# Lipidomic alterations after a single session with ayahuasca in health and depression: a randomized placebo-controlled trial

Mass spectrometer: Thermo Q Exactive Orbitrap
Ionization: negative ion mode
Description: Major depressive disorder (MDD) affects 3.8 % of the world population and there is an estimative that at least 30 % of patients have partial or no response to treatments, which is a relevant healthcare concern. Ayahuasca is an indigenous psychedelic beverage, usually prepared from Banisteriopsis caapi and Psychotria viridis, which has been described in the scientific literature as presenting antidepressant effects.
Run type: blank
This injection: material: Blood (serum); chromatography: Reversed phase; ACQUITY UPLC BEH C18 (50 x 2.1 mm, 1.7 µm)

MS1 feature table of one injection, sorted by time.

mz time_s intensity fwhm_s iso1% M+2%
466.265 488 1.4e5 9 - -
174.992 488 1.3e5 6 - -
471.262 488 1.1e5 28 - -
421.300 488 1.0e5 8 - -
681.578 488 1.0e5 6 - -
390.297 488 9.5e4 7 - -
178.963 488 9.2e4 9 - -
415.234 489 1.8e5 4 - -
298.247 489 1.5e5 16 - -
173.082 489 1.5e5 36 - -
245.997 489 1.5e5 28 - -
300.262 489 1.5e5 26 - -
405.213 489 1.0e5 4 - -
113.061 490 1.7e5 25 - -
387.330 490 1.4e5 9 - -
532.286 490 1.4e5 10 - -
347.171 490 8.3e4 11 - -
438.278 490 1.8e5 25 - -
327.254 490 1.4e5 20 - -
255.124 490 1.4e5 8 - -
818.591 490 1.3e5 9 - -
141.011 491 3.5e5 12 - -
843.592 491 2.5e5 25 - -
351.221 491 2.0e5 46 - -
215.129 491 1.7e5 22 - -
641.260 491 1.3e5 4 - -
159.102 491 1.3e5 6 - -
178.095 491 1.0e5 5 - -
472.287 492 1.6e5 12 - -
431.228 492 1.6e5 19 - -
509.357 492 1.6e5 7 - -
789.612 492 1.4e5 14 - -
817.579 492 1.4e5 7 - -
449.099 492 1.3e5 14 - -
495.442 492 1.2e5 17 - -
117.056 492 1.1e5 6 - -
563.275 492 1.9e5 11 - -
299.150 492 1.7e5 26 - -
868.607 492 1.3e5 8 - -
418.913 492 1.3e5 22 - -
234.976 492 1.2e5 9 - -
543.320 492 1.1e5 9 - -
233.979 492 1.0e5 9 - -
390.914 492 9.4e4 5 - -
301.078 492 9.2e4 7 - -
365.032 493 1.5e5 5 - -
283.191 493 1.3e5 11 - -
168.030 493 1.3e5 19 - -
165.041 493 9.5e4 19 - -
229.045 493 9.2e4 4 - -
357.191 494 1.4e5 11 - -
162.020 494 1.3e5 8 - -
239.129 494 1.3e5 6 - -
112.002 495 1.5e5 8 - -
382.012 495 1.5e5 19 - -
126.987 495 1.4e5 28 - -
156.981 495 1.3e5 7 - -
403.197 495 1.3e5 19 - -
396.983 495 1.1e5 11 - -
408.286 495 1.7e5 6 - -
245.103 495 1.5e5 19 - -
253.217 496 3.1e5 58 - -
141.011 497 3.6e5 7 - -
411.348 497 1.8e5 26 - -
257.140 497 1.7e5 8 - -
256.946 497 1.3e5 8 - -
225.113 497 1.3e5 19 - -
186.113 497 1.1e5 12 - -
331.140 498 2.2e5 26 - -
227.093 498 1.2e5 17 - -
440.251 498 1.2e5 6 - -
116.455 498 1.1e5 6 - -
248.080 498 2.0e5 13 - -
599.215 498 1.8e5 12 - -
173.045 498 1.6e5 17 - -
459.261 498 1.2e5 5 - -
141.022 499 4.0e5 9 - -
141.061 499 2.1e5 27 - -
478.326 499 1.9e5 13 - -
203.029 499 1.5e5 34 - -
301.010 499 1.5e5 11 - -
569.223 500 2.0e5 14 - -
663.528 500 2.0e5 6 - -
280.236 500 1.9e5 23 - -
465.244 500 1.7e5 6 - -
466.577 500 1.5e5 19 - -
323.220 500 1.5e5 12 - -
345.155 500 1.3e5 4 - -
140.913 500 1.2e5 9 - -
245.997 500 1.1e5 8 - -
495.345 500 2.3e5 13 - -
465.031 500 2.1e5 5 - -
543.322 500 1.5e5 4 - -
431.228 500 1.4e5 11 - -
315.181 500 1.2e5 6 - -
816.576 501 2.7e5 9 - -
485.213 501 2.0e5 27 - -
137.025 501 2.0e5 33 - -
463.327 501 1.9e5 15 - -
621.208 501 1.9e5 21 - -
793.568 501 1.5e5 9 - -
393.171 501 1.3e5 7 - -
468.553 501 1.3e5 10 - -
127.076 501 1.3e5 32 - -
818.590 501 1.2e5 9 - -
779.590 501 1.2e5 6 - -
597.218 502 3.0e5 27 - -
267.233 502 2.3e5 26 - -
271.228 502 2.1e5 31 - -
243.124 502 2.1e5 47 - -
412.896 502 1.9e5 17 - -
329.161 502 1.8e5 19 - -
224.993 502 1.6e5 11 - -
517.302 502 1.6e5 9 - -
241.181 502 1.4e5 11 - -
293.891 502 1.4e5 6 - -
595.276 502 1.2e5 6 - -
242.221 502 3.7e5 44 - -
466.433 502 2.1e5 23 - -
100.934 502 1.9e5 66 - -
168.020 502 1.5e5 39 - -
183.005 502 1.3e5 5 - -
492.247 503 3.4e5 37 - -
216.992 503 3.2e5 14 - -
535.472 503 1.9e5 6 - -
215.129 503 1.9e5 31 - -
376.296 503 1.6e5 18 - -
509.334 503 1.6e5 16 - -
453.394 503 1.6e5 7 - -
241.145 503 1.5e5 23 - -
375.203 503 1.4e5 15 - -
522.239 504 3.2e5 49 - -
548.313 504 2.6e5 10 - -
495.318 504 2.4e5 11 - -
778.587 504 2.1e5 11 - -
141.053 504 1.8e5 14 - -
586.335 504 1.5e5 10 - -
163.040 504 1.1e5 12 - -
465.410 504 1.1e5 7 - -
141.023 505 3.9e5 4 - -
199.134 505 2.2e5 32 - -
407.294 505 1.6e5 12 - -
343.176 505 1.4e5 6 - -
159.103 505 1.3e5 9 - -
375.166 505 1.4e5 17 - -
315.181 505 1.2e5 3 - -
141.011 506 3.6e5 11 - -
517.280 506 1.5e5 12 - -
593.515 506 1.4e5 6 - -
216.992 507 3.5e5 7 - -
242.176 507 2.7e5 62 - -
330.893 507 1.5e5 10 - -
441.020 507 1.5e5 9 - -
465.047 508 3.4e5 11 - -
565.268 508 2.3e5 15 - -
259.119 508 1.6e5 29 - -
168.020 508 1.5e5 7 - -
675.542 508 1.5e5 9 - -
841.579 508 1.5e5 4 - -
271.119 508 2.4e5 45 - -
446.260 508 1.9e5 21 - -
291.007 508 1.8e5 14 - -
301.129 508 1.7e5 20 - -
448.291 508 1.6e5 7 - -
280.974 508 1.5e5 5 - -
323.221 508 1.2e5 5 - -
381.338 509 2.9e5 49 - -
257.240 509 2.4e5 6 - -
202.030 509 2.2e5 4 - -
366.270 509 1.8e5 28 - -
299.150 509 1.6e5 6 - -
299.186 509 1.5e5 4 - -
270.252 510 2.5e5 13 - -
157.051 510 1.6e5 11 - -
328.959 510 1.6e5 6 - -
345.156 510 1.4e5 5 - -
647.511 510 2.7e5 29 - -
315.145 510 2.3e5 31 - -
221.066 510 2.2e5 25 - -
313.239 510 1.6e5 4 - -
168.030 510 1.5e5 5 - -
301.011 510 1.5e5 13 - -
327.254 510 1.2e5 6 - -
465.582 511 4.1e5 9 - -
141.022 511 4.0e5 8 - -
417.341 511 3.6e5 55 - -
542.300 511 3.2e5 76 - -
460.330 511 2.9e5 29 - -
485.306 511 2.6e5 17 - -
463.293 511 2.6e5 38 - -
300.263 511 2.2e5 24 - -
687.541 511 1.8e5 14 - -
259.155 511 1.7e5 4 - -
393.268 511 1.6e5 9 - -
275.150 511 1.3e5 6 - -
407.265 512 4.1e5 15 - -
423.384 512 3.8e5 36 - -
509.351 512 3.5e5 12 - -
840.576 512 3.2e5 19 - -
285.271 512 2.5e5 44 - -
180.067 512 2.4e5 47 - -
437.025 512 1.9e5 12 - -
551.343 512 1.9e5 17 - -
376.296 512 1.9e5 12 - -
231.087 512 1.8e5 19 - -
537.487 512 1.8e5 24 - -
305.161 512 1.6e5 8 - -
367.261 512 1.5e5 6 - -
306.026 512 1.4e5 11 - -
113.024 512 1.1e5 6 - -
351.221 513 2.5e5 6 - -
173.118 513 1.9e5 37 - -
509.334 513 1.6e5 8 - -
215.165 513 1.6e5 6 - -
195.103 513 1.4e5 5 - -
408.287 513 1.3e5 7 - -
660.554 513 2.6e5 26 - -
211.134 513 2.6e5 11 - -
302.999 513 2.0e5 38 - -
593.515 513 2.0e5 4 - -
274.962 513 1.8e5 13 - -
182.988 513 1.5e5 8 - -
134.865 513 1.5e5 9 - -
300.081 513 1.4e5 13 - -
465.253 514 3.2e5 36 - -
239.096 514 2.2e5 9 - -
675.541 514 2.0e5 6 - -
484.313 515 1.9e5 19 - -
229.108 515 1.5e5 15 - -
158.989 515 1.4e5 15 - -
140.972 515 2.4e5 66 - -
621.261 515 2.1e5 14 - -
816.575 515 1.9e5 10 - -
285.207 515 1.7e5 34 - -
517.301 515 1.7e5 18 - -
403.233 515 1.4e5 7 - -
375.166 515 1.1e5 8 - -
379.252 516 2.9e5 80 - -
241.181 516 1.6e5 4 - -
605.251 516 1.4e5 5 - -
227.093 516 1.2e5 4 - -
285.134 516 1.1e5 7 - -
846.619 517 2.6e5 24 - -
389.182 517 1.8e5 14 - -
259.155 517 1.7e5 10 - -
778.588 517 1.7e5 4 - -
360.017 517 1.4e5 4 - -
243.160 517 1.3e5 6 - -
216.992 518 3.9e5 10 - -
434.933 518 2.6e5 29 - -
446.260 518 2.3e5 4 - -
431.228 518 2.1e5 5 - -
239.129 518 2.0e5 21 - -
301.166 518 1.7e5 11 - -
415.198 518 1.6e5 6 - -
183.005 518 1.3e5 4 - -
325.311 518 4.0e5 39 - -
391.305 518 3.5e5 16 - -
203.029 518 2.1e5 18 - -
853.536 518 1.7e5 9 - -
141.022 519 3.9e5 7 - -
687.572 519 3.0e5 20 - -
200.174 519 2.4e5 23 - -
463.328 519 2.3e5 22 - -
141.053 519 2.0e5 21 - -
495.318 519 1.7e5 14 - -
157.050 519 1.6e5 9 - -
327.254 519 1.5e5 8 - -
141.011 520 4.2e5 4 - -
543.321 520 2.3e5 24 - -
299.150 520 2.3e5 6 - -
200.945 520 1.8e5 14 - -
313.130 520 1.7e5 6 - -
297.280 520 3.4e5 40 - -
168.030 520 1.9e5 21 - -
330.893 520 1.7e5 23 - -
390.914 520 1.2e5 7 - -
172.142 521 3.3e5 24 - -
141.062 521 2.1e5 26 - -
441.018 521 1.8e5 9 - -
403.197 521 1.2e5 10 - -
487.290 522 3.2e5 64 - -
127.996 522 2.5e5 58 - -
473.280 522 2.1e5 13 - -
445.268 522 2.0e5 4 - -
415.233 522 1.8e5 11 - -
537.487 522 1.5e5 6 - -
359.208 522 1.2e5 5 - -
141.012 523 3.8e5 8 - -
271.228 523 1.8e5 6 - -
592.320 523 1.6e5 8 - -
303.145 523 1.6e5 8 - -
209.004 523 2.5e5 29 - -
425.364 523 1.9e5 12 - -
229.045 523 1.9e5 20 - -
378.059 523 1.6e5 8 - -
351.220 523 1.6e5 11 - -
280.236 523 1.4e5 4 - -
383.280 523 1.4e5 4 - -
280.974 523 1.3e5 7 - -
408.286 524 2.3e5 11 - -
345.155 524 2.2e5 11 - -
301.011 524 1.8e5 9 - -
146.025 524 1.7e5 11 - -
298.247 524 1.7e5 6 - -
204.026 524 1.5e5 6 - -
465.568 525 3.4e5 4 - -
355.010 525 2.7e5 13 - -
389.076 525 2.0e5 48 - -
333.155 525 1.9e5 14 - -
137.024 525 1.8e5 4 - -
445.243 525 1.6e5 6 - -
549.294 525 1.6e5 10 - -
264.946 525 1.5e5 14 - -
392.309 525 1.4e5 5 - -
217.108 525 2.2e5 38 - -
412.896 525 2.2e5 13 - -
336.910 525 2.0e5 26 - -
118.041 525 1.6e5 24 - -
141.022 526 4.1e5 48 - -
203.029 526 1.9e5 15 - -
116.455 526 1.0e5 8 - -
197.963 527 2.0e5 16 - -
141.092 527 1.8e5 25 - -
465.361 527 4.1e5 56 - -
676.292 527 3.2e5 32 - -
765.287 527 3.0e5 12 - -
465.244 527 2.4e5 23 - -
776.615 527 2.2e5 14 - -
581.515 527 2.1e5 7 - -
664.321 527 2.0e5 7 - -
336.964 527 2.0e5 34 - -
693.301 527 1.9e5 7 - -
127.040 527 1.9e5 21 - -
387.203 527 1.8e5 44 - -
466.041 527 1.8e5 5 - -
331.176 527 1.6e5 11 - -
134.865 527 1.3e5 7 - -
563.276 528 3.4e5 7 - -
113.061 528 1.8e5 14 - -
640.265 528 1.7e5 13 - -
603.306 529 2.1e5 11 - -
401.218 529 2.0e5 43 - -
221.999 529 2.0e5 7 - -
385.188 529 1.5e5 4 - -
225.113 529 1.5e5 4 - -
625.287 530 2.1e5 11 - -
141.061 530 2.0e5 46 - -
448.291 530 1.7e5 9 - -
479.306 530 1.7e5 8 - -
657.371 530 1.6e5 9 - -
156.005 530 1.5e5 9 - -
239.129 530 1.2e5 6 - -
216.992 530 4.0e5 12 - -
551.343 530 2.1e5 16 - -
291.008 530 1.9e5 21 - -
437.025 530 1.6e5 5 - -
415.233 530 1.5e5 5 - -
261.134 530 1.4e5 4 - -
341.196 530 1.2e5 7 - -
221.067 531 2.6e5 12 - -
393.171 531 2.2e5 10 - -
127.076 531 1.2e5 4 - -
414.886 532 2.2e5 16 - -
112.982 532 1.8e5 15 - -
200.945 532 1.6e5 8 - -
178.095 532 1.6e5 4 - -
522.238 533 2.4e5 11 - -
465.234 533 2.1e5 7 - -
157.051 533 1.6e5 5 - -
465.410 533 1.6e5 8 - -
319.033 535 2.4e5 14 - -
224.023 535 2.2e5 23 - -
413.218 535 1.3e5 6 - -
216.991 535 3.8e5 6 - -
241.145 535 2.3e5 10 - -
407.293 535 2.3e5 15 - -
408.286 535 2.0e5 5 - -
565.267 535 2.0e5 6 - -
853.536 536 2.2e5 8 - -
203.029 536 2.2e5 9 - -
495.318 536 2.2e5 29 - -
357.192 536 2.1e5 53 - -
392.905 536 1.9e5 4 - -
361.187 536 1.4e5 4 - -
390.914 536 1.4e5 7 - -
367.358 537 3.6e5 31 - -
417.323 537 3.5e5 19 - -
913.556 537 2.3e5 11 - -
816.575 537 2.3e5 9 - -
345.155 537 1.9e5 9 - -
257.103 537 1.9e5 6 - -
588.307 537 1.8e5 5 - -
315.181 537 1.7e5 6 - -
794.569 537 1.6e5 10 - -
431.228 537 1.4e5 11 - -
264.946 537 1.4e5 5 - -
519.349 537 3.3e5 26 - -
621.208 537 2.7e5 13 - -
693.301 537 2.6e5 22 - -
